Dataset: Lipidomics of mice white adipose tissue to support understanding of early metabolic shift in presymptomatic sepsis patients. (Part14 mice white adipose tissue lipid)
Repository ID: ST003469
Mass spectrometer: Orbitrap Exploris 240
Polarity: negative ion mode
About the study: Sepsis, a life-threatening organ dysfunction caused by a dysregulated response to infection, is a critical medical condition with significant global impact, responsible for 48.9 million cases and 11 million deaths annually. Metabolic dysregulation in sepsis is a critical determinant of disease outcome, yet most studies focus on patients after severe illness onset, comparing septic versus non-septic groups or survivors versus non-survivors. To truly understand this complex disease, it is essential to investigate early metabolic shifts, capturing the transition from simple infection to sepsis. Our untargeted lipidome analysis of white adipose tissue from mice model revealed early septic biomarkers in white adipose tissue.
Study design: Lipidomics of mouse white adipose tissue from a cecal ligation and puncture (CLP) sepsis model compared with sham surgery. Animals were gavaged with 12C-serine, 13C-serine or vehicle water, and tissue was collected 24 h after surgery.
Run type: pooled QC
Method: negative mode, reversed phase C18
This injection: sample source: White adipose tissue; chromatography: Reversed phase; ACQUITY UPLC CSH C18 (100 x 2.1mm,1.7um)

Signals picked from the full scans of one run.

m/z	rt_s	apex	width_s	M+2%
996.094	542	3.6e6	8	109
943.184	542	3.3e6	9	107
970.203	542	2.6e6	10	75
878.591	542	2.2e6	10	16
977.171	542	2.2e6	7	78
461.116	542	1.2e6	10	23
889.197	542	1.1e6	10	-
863.162	542	7.8e5	9	75
934.205	542	5.9e5	8	53
507.121	542	5.0e5	12	28
788.581	542	4.9e5	12	-
1005.127	542	3.7e5	7	-
747.115	542	3.5e5	9	-
890.198	543	1.1e6	10	49
933.204	543	6.1e5	10	-
656.069	543	3.5e5	8	-
966.190	543	3.4e5	8	-
746.119	543	3.6e5	8	-
667.141	544	7.7e5	13	47
937.111	544	3.8e5	12	27
655.068	545	5.2e5	10	-
752.522	545	3.6e5	9	-
1198.029	545	3.3e5	18	-
981.114	545	4.0e5	11	77
935.112	545	3.6e5	15	-
802.127	546	5.7e5	9	-
1044.176	546	4.4e5	10	56
801.126	547	6.6e5	9	-
953.122	547	3.6e6	10	82
1036.094	547	4.6e5	10	63
1143.087	547	3.9e5	11	60
748.528	548	2.7e6	16	15
1071.167	548	9.3e5	14	90
846.546	548	5.7e5	10	-
207.837	548	4.6e5	18	-
1043.177	548	4.2e5	12	-
1132.060	548	4.0e5	11	95
1114.136	548	3.6e5	9	50
205.840	551	4.3e5	16	-
219.845	551	7.0e5	60	-
838.559	553	3.9e5	12	-
1038.123	554	3.3e5	9	-
1048.013	555	4.7e5	8	59
1046.015	555	3.7e5	8	-
1056.043	555	3.4e5	9	100
221.842	559	4.3e5	18	-
249.978	560	5.4e5	27	-
235.926	560	4.8e5	82	-
215.868	560	4.2e5	20	-
239.949	560	3.7e5	18	-
225.897	560	3.5e5	16	-
206.973	561	3.7e6	24	-
1051.151	561	8.4e5	8	52
210.950	561	5.7e5	67	-
221.025	561	5.4e5	23	-
698.513	562	1.9e6	10	-
256.955	562	5.2e5	23	-
371.066	562	4.4e5	16	-
1199.120	562	3.7e5	8	107
872.562	564	3.1e6	12	17
877.214	564	1.3e6	9	68
699.516	564	8.1e5	10	-
856.537	564	5.0e5	14	-
1013.088	564	4.7e5	10	-
1014.089	565	4.9e5	9	-
862.534	565	4.1e5	13	-
995.077	566	7.5e5	10	-
821.565	566	4.7e5	11	-
1102.250	566	4.6e5	7	-
888.536	566	4.3e5	12	-
995.502	566	4.1e5	14	23
1101.250	566	3.8e5	9	-
934.533	566	1.9e6	13	14
794.547	566	9.9e5	14	-
1131.133	566	4.9e5	10	-
1009.552	567	3.3e5	14	-
807.585	568	1.5e6	12	-
1002.520	568	8.1e5	14	-
940.549	568	7.0e5	15	-
796.547	568	5.0e5	13	-
1103.248	568	4.5e5	8	-
1133.133	568	4.3e5	11	-
804.674	568	3.6e5	12	-
982.135	569	3.0e6	16	-
985.133	569	5.0e5	16	-
745.116	570	1.0e6	10	64
935.208	570	8.2e5	12	46
1045.172	570	6.9e5	9	34
934.213	570	6.6e5	13	-
913.203	570	6.6e5	8	-
463.113	570	5.5e5	11	-
1011.121	570	5.2e5	16	-
1064.492	570	3.4e5	14	-
655.068	570	1.0e6	12	64
1004.218	570	5.5e5	10	68
668.141	570	4.0e5	11	-
863.162	571	2.6e6	9	-
864.163	571	2.3e6	9	47
202.079	571	2.0e6	14	-
889.250	571	5.7e5	11	46
389.076	571	4.7e5	9	-
889.197	572	3.6e6	10	72
461.116	572	2.0e6	11	-
953.122	572	1.4e6	15	85
203.087	572	8.8e5	10	-
933.212	572	7.3e5	12	-
1043.179	572	6.3e5	11	-
925.148	572	6.0e5	10	-
824.152	572	3.6e5	10	-
943.184	572	2.9e6	10	-
507.121	572	7.8e5	11	31
579.070	572	4.3e5	11	-
851.110	572	3.8e5	9	-
945.182	573	3.2e6	10	45
921.150	573	2.7e6	9	74
875.145	573	2.0e6	10	70
667.141	573	7.6e5	8	-
600.521	573	4.2e5	9	-
521.082	573	3.4e5	14	-
801.126	573	2.4e6	11	-
981.226	573	2.2e6	11	87
983.135	573	1.8e6	14	-
977.171	573	1.4e6	10	76
971.204	573	1.2e6	10	53
596.101	573	1.1e6	11	-
964.072	573	5.2e5	7	-
980.133	574	3.0e6	15	-
998.094	574	2.7e6	8	42
849.110	574	5.9e5	8	-
960.078	574	5.3e5	7	-
996.094	575	2.4e6	10	-
1095.219	575	7.8e5	10	93
597.099	575	7.5e5	12	-
985.223	575	6.9e5	10	19
1019.198	575	5.2e5	12	-
1018.202	575	4.1e5	11	-
972.106	575	2.9e6	10	51
970.108	575	2.3e6	10	-
595.100	575	2.0e6	11	-
970.203	575	1.3e6	11	-
1080.143	575	9.8e5	11	95
962.078	576	9.3e5	8	-
1072.109	576	8.1e5	8	55
1070.114	576	6.9e5	8	-
976.100	576	4.0e5	7	-
1017.202	577	4.4e5	9	-
1020.195	577	4.0e5	11	-
572.481	579	1.1e6	9	30
599.500	579	6.1e5	9	-
1098.214	579	4.7e5	12	-
766.539	579	4.3e5	10	-
650.497	579	4.0e5	7	-
724.528	580	4.8e5	12	-
788.544	581	1.0e6	14	-
671.398	581	3.8e5	9	37
210.950	581	4.7e5	44	-
206.973	582	2.6e6	44	-
743.139	582	2.2e6	10	56
297.047	582	9.7e5	32	-
789.144	582	7.4e5	10	58
966.203	582	6.0e5	20	-
256.955	582	4.4e5	43	-
922.578	583	8.2e5	11	-
984.549	583	5.1e5	10	22
221.025	583	4.4e5	14	-
1247.103	583	3.5e5	10	-
1018.086	583	3.4e5	8	-
1013.089	583	2.0e6	8	91
858.526	583	3.3e5	10	-
1050.150	584	1.0e6	9	81
1043.119	584	7.3e5	19	-
1268.026	584	5.7e5	8	49
1030.091	584	4.7e5	21	-
445.084	584	4.5e5	21	-
1267.027	584	4.4e5	7	-
1034.089	584	4.1e5	23	-
1257.996	584	3.8e5	11	73
1278.053	584	3.3e5	7	-
593.122	585	1.5e6	12	-
792.547	585	6.3e5	12	-
923.582	585	4.5e5	11	-
969.175	585	5.2e5	12	-
898.578	585	4.7e5	14	-
1131.133	585	3.5e5	14	-
1040.121	586	1.3e6	17	89
995.074	586	1.0e6	12	-
1032.091	587	6.2e5	22	-
595.123	587	4.5e5	9	-
1066.074	587	4.6e5	15	89
809.100	587	4.5e5	12	-
879.125	587	3.3e5	12	25
1037.120	588	1.1e6	10	84
1056.043	588	1.3e6	12	108
1031.093	588	3.7e5	22	-
992.074	589	1.5e6	10	76
982.044	589	1.4e6	10	107
986.044	589	1.3e6	10	84
1038.983	589	3.7e5	10	-
963.119	590	1.8e6	10	70
977.150	590	9.8e5	11	76
